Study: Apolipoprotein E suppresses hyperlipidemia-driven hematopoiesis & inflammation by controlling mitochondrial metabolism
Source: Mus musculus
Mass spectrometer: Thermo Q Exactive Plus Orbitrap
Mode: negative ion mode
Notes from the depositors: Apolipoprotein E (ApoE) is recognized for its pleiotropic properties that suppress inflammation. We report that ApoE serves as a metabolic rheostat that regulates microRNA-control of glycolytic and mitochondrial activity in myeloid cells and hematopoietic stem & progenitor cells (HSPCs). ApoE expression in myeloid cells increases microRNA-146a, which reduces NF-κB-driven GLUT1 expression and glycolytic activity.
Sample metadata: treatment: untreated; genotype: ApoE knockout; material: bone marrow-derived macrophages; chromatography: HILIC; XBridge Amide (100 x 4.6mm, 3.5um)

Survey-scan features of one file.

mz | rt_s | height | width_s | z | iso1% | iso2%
267.072 | 184 | 1.1e5 | 67 | - | - | -
385.297 | 184 | 1.1e5 | 8 | - | - | -
365.164 | 184 | 9.2e4 | 8 | - | - | -
467.245 | 184 | 8.6e4 | 7 | - | - | -
172.992 | 186 | 1.1e6 | 10 | - | - | -
415.307 | 186 | 6.9e5 | 12 | 1 | 19 | -
183.005 | 186 | 6.8e5 | 8 | - | - | -
273.171 | 186 | 5.3e5 | 10 | - | - | -
257.176 | 186 | 4.3e5 | 13 | - | - | -
307.123 | 186 | 3.1e5 | 13 | - | - | -
416.023 | 186 | 2.8e5 | 32 | - | - | -
417.251 | 186 | 2.5e5 | 7 | - | - | -
365.343 | 186 | 2.5e5 | 7 | - | - | -
309.102 | 186 | 2.0e5 | 17 | - | - | -
310.061 | 186 | 2.0e5 | 10 | - | - | -
295.191 | 186 | 1.9e5 | 27 | - | - | -
339.328 | 186 | 1.9e5 | 10 | - | - | -
209.049 | 186 | 1.8e5 | 13 | - | - | -
785.480 | 186 | 1.7e5 | 7 | - | - | -
325.202 | 186 | 1.6e5 | 15 | - | - | -
413.291 | 186 | 1.3e5 | 8 | - | - | -
434.236 | 186 | 1.3e5 | 8 | - | - | -
492.181 | 186 | 1.3e5 | 7 | - | - | -
286.130 | 186 | 1.0e5 | 8 | - | - | -
299.027 | 186 | 1.0e5 | 12 | - | - | -
162.983 | 187 | 7.7e5 | 8 | - | - | -
191.108 | 187 | 2.4e5 | 7 | - | - | -
195.070 | 189 | 8.6e5 | 10 | - | - | -
311.296 | 189 | 7.6e5 | 10 | - | - | -
283.080 | 189 | 5.5e5 | 8 | - | - | -
269.176 | 189 | 5.4e5 | 10 | - | - | -
265.112 | 189 | 4.8e5 | 12 | - | - | -
357.281 | 189 | 4.3e5 | 8 | - | - | -
359.296 | 189 | 3.7e5 | 8 | - | - | -
223.134 | 189 | 2.6e5 | 12 | - | - | -
200.012 | 189 | 2.5e5 | 7 | - | - | -
281.176 | 189 | 2.2e5 | 15 | - | - | -
248.973 | 189 | 2.0e5 | 30 | - | - | -
167.144 | 189 | 1.5e5 | 18 | - | - | -
118.993 | 189 | 1.4e5 | 7 | - | - | -
309.280 | 191 | 9.9e5 | 7 | - | - | -
307.265 | 191 | 8.9e5 | 8 | - | - | -
658.520 | 191 | 8.3e5 | 7 | - | - | -
181.054 | 191 | 8.2e5 | 12 | - | - | -
243.160 | 191 | 7.7e5 | 13 | - | - | -
567.538 | 191 | 7.4e5 | 7 | - | - | -
253.145 | 191 | 7.2e5 | 20 | - | - | -
239.165 | 191 | 6.9e5 | 13 | - | - | -
297.280 | 191 | 6.0e5 | 13 | - | - | -
248.020 | 191 | 5.7e5 | 12 | - | - | -
293.107 | 191 | 5.3e5 | 12 | - | - | -
295.265 | 191 | 5.3e5 | 8 | - | - | -
355.265 | 191 | 5.2e5 | 8 | - | - | -
251.096 | 191 | 4.3e5 | 12 | - | - | -
489.326 | 191 | 3.8e5 | 7 | - | - | -
259.112 | 191 | 3.7e5 | 10 | - | - | -
281.143 | 191 | 3.6e5 | 8 | - | - | -
392.183 | 191 | 3.6e5 | 8 | - | - | -
209.155 | 191 | 3.5e5 | 8 | - | - | -
376.188 | 191 | 3.4e5 | 5 | - | - | -
149.995 | 191 | 3.4e5 | 45 | - | - | -
343.213 | 191 | 3.3e5 | 17 | - | - | -
253.076 | 191 | 2.8e5 | 8 | - | - | -
308.172 | 191 | 2.5e5 | 10 | - | - | -
373.260 | 191 | 2.4e5 | 13 | - | - | -
371.245 | 191 | 1.8e5 | 18 | - | - | -
339.291 | 191 | 1.7e5 | 7 | - | - | -
295.086 | 191 | 1.6e5 | 60 | - | - | -
343.250 | 191 | 1.6e5 | 18 | - | - | -
385.260 | 191 | 1.6e5 | 18 | - | - | -
349.145 | 191 | 1.5e5 | 15 | - | - | -
387.276 | 191 | 1.5e5 | 17 | - | - | -
385.224 | 191 | 1.5e5 | 17 | - | - | -
355.286 | 191 | 1.5e5 | 10 | - | - | -
311.117 | 191 | 1.4e5 | 17 | - | - | -
179.072 | 191 | 1.4e5 | 15 | - | - | -
373.188 | 191 | 1.4e5 | 25 | - | - | -
346.029 | 191 | 1.3e5 | 8 | - | - | -
254.140 | 191 | 1.3e5 | 12 | - | - | -
349.133 | 191 | 1.2e5 | 12 | - | - | -
297.101 | 191 | 1.1e5 | 27 | - | - | -
355.177 | 191 | 1.0e5 | 17 | - | - | -
237.150 | 191 | 1.0e5 | 10 | - | - | -
92.035 | 191 | 9.9e4 | 45 | - | - | -
283.281 | 192 | 5.9e5 | 7 | - | - | -
377.237 | 192 | 5.6e5 | 8 | - | - | -
341.270 | 192 | 4.5e5 | 12 | - | - | -
447.135 | 192 | 4.5e5 | 8 | - | - | -
428.185 | 192 | 4.1e5 | 8 | - | - | -
448.175 | 192 | 4.0e5 | 8 | - | - | -
289.103 | 192 | 3.9e5 | 10 | - | - | -
379.226 | 192 | 3.8e5 | 8 | - | - | -
363.252 | 192 | 3.7e5 | 8 | - | - | -
327.182 | 192 | 3.4e5 | 15 | - | - | -
207.103 | 192 | 3.3e5 | 8 | - | - | -
319.241 | 192 | 2.6e5 | 7 | - | - | -
373.046 | 192 | 2.3e5 | 18 | - | - | -
279.091 | 192 | 2.1e5 | 17 | - | - | -
385.179 | 192 | 2.0e5 | 7 | - | - | -
433.229 | 192 | 2.0e5 | 8 | - | - | -
359.244 | 192 | 2.0e5 | 15 | - | - | -
207.139 | 192 | 1.9e5 | 22 | - | - | -
263.167 | 192 | 1.4e5 | 16 | - | - | -
357.193 | 192 | 1.4e5 | 17 | - | - | -
401.292 | 192 | 1.3e5 | 17 | - | - | -
444.163 | 194 | 9.4e5 | 8 | - | - | -
627.334 | 194 | 8.4e5 | 7 | - | - | -
539.505 | 194 | 7.7e5 | 7 | - | - | -
315.182 | 194 | 7.3e5 | 12 | - | - | -
431.185 | 194 | 5.3e5 | 8 | - | - | -
641.421 | 194 | 5.2e5 | 5 | - | - | -
193.087 | 194 | 4.6e5 | 10 | - | - | -
327.254 | 194 | 3.2e5 | 13 | - | - | -
154.064 | 194 | 2.3e5 | 10 | - | - | -
321.132 | 194 | 2.2e5 | 8 | - | - | -
144.067 | 194 | 8.5e4 | 37 | - | - | -
69.009 | 196 | 1.0e6 | 62 | - | - | -
267.233 | 196 | 8.4e5 | 10 | - | - | -
369.981 | 196 | 7.0e5 | 8 | - | - | -
499.292 | 196 | 6.5e5 | 8 | - | - | -
277.217 | 196 | 5.6e5 | 8 | - | - | -
299.202 | 196 | 5.1e5 | 8 | - | - | -
311.150 | 196 | 5.0e5 | 17 | 1 | 20 | -
461.295 | 196 | 3.8e5 | 12 | - | - | -
345.229 | 196 | 3.6e5 | 15 | - | - | -
63.810 | 196 | 3.5e5 | 8 | - | - | -
393.268 | 196 | 3.4e5 | 7 | - | - | -
361.187 | 196 | 2.8e5 | 12 | - | - | -
357.149 | 196 | 2.4e5 | 8 | - | - | -
237.081 | 196 | 2.3e5 | 15 | - | - | -
316.213 | 196 | 1.9e5 | 7 | - | - | -
298.239 | 196 | 1.7e5 | 7 | - | - | -
205.160 | 196 | 1.5e5 | 25 | - | - | -
401.219 | 196 | 1.3e5 | 17 | - | - | -
60.288 | 196 | 1.3e5 | 7 | - | - | -
371.208 | 196 | 1.2e5 | 8 | - | - | -
383.208 | 196 | 1.0e5 | 18 | - | - | -
747.522 | 196 | 1.0e5 | 7 | - | - | -
165.041 | 197 | 1.0e6 | 8 | - | - | -
167.039 | 197 | 6.6e5 | 12 | - | - | -
323.149 | 197 | 4.3e5 | 15 | - | - | -
311.260 | 197 | 4.0e5 | 8 | - | - | -
235.065 | 197 | 3.6e5 | 14 | - | - | -
505.135 | 197 | 3.1e5 | 7 | - | - | -
300.128 | 197 | 2.9e5 | 10 | - | - | -
327.146 | 197 | 2.3e5 | 22 | - | - | -
271.083 | 197 | 2.1e5 | 7 | - | - | -
325.275 | 197 | 2.0e5 | 13 | - | - | -
403.235 | 197 | 2.0e5 | 13 | - | - | -
303.161 | 197 | 2.0e5 | 15 | - | - | -
157.901 | 197 | 1.6e5 | 8 | - | - | -
401.255 | 197 | 1.6e5 | 15 | - | - | -
102.020 | 197 | 1.2e5 | 45 | - | - | -
371.281 | 197 | 9.8e4 | 27 | - | - | -
160.908 | 197 | 6.9e4 | 15 | - | - | -
225.062 | 199 | 8.9e5 | 8 | - | - | -
249.186 | 199 | 8.6e5 | 8 | - | - | -
461.183 | 199 | 8.3e5 | 8 | 1 | 26 | -
251.202 | 199 | 4.8e5 | 10 | - | - | -
313.239 | 199 | 4.4e5 | 18 | - | - | -
287.223 | 199 | 3.9e5 | 8 | - | - | -
497.275 | 199 | 3.0e5 | 8 | - | - | -
325.178 | 199 | 2.2e5 | 7 | - | - | -
241.039 | 199 | 2.1e5 | 7 | - | - | -
228.052 | 199 | 1.6e5 | 8 | - | - | -
351.112 | 199 | 1.3e5 | 10 | - | - | -
364.152 | 199 | 1.2e5 | 7 | - | - | -
323.222 | 199 | 1.1e5 | 15 | - | - | -
239.202 | 201 | 6.2e5 | 12 | - | - | -
299.223 | 201 | 4.1e5 | 15 | - | - | -
323.190 | 201 | 2.8e5 | 7 | - | - | -
168.030 | 201 | 2.4e5 | 8 | - | - | -
299.027 | 201 | 2.4e5 | 7 | - | - | -
437.138 | 201 | 1.6e5 | 7 | - | - | -
375.203 | 201 | 1.5e5 | 25 | - | - | -
393.231 | 201 | 1.0e5 | 7 | - | - | -
144.046 | 202 | 9.2e5 | 9 | - | - | -
135.045 | 202 | 5.9e5 | 14 | - | - | -
162.903 | 202 | 5.5e5 | 14 | - | - | -
235.138 | 202 | 5.1e5 | 12 | - | - | -
164.900 | 202 | 3.4e5 | 12 | - | - | -
125.097 | 202 | 2.3e5 | 10 | - | - | -
273.207 | 202 | 2.2e5 | 10 | - | - | -
311.163 | 202 | 2.2e5 | 7 | - | - | -
237.186 | 202 | 2.1e5 | 15 | - | - | -
347.260 | 202 | 1.7e5 | 9 | - | - | -
206.155 | 202 | 1.6e5 | 7 | - | - | -
327.291 | 202 | 1.3e5 | 10 | - | - | -
389.255 | 202 | 8.3e4 | 9 | - | - | -
130.051 | 202 | 8.2e4 | 27 | - | - | -
225.186 | 204 | 8.6e5 | 12 | 1 | 16 | -
283.228 | 204 | 8.2e5 | 15 | 1 | 19 | -
223.065 | 204 | 4.3e5 | 14 | - | - | -
281.137 | 204 | 2.1e5 | 10 | - | - | -
291.160 | 204 | 1.9e5 | 9 | - | - | -
339.182 | 204 | 1.8e5 | 30 | - | - | -
313.275 | 204 | 1.7e5 | 17 | - | - | -
463.028 | 204 | 1.5e5 | 7 | - | - | -
345.244 | 204 | 1.5e5 | 7 | - | - | -
178.881 | 206 | 5.4e5 | 10 | - | - | -
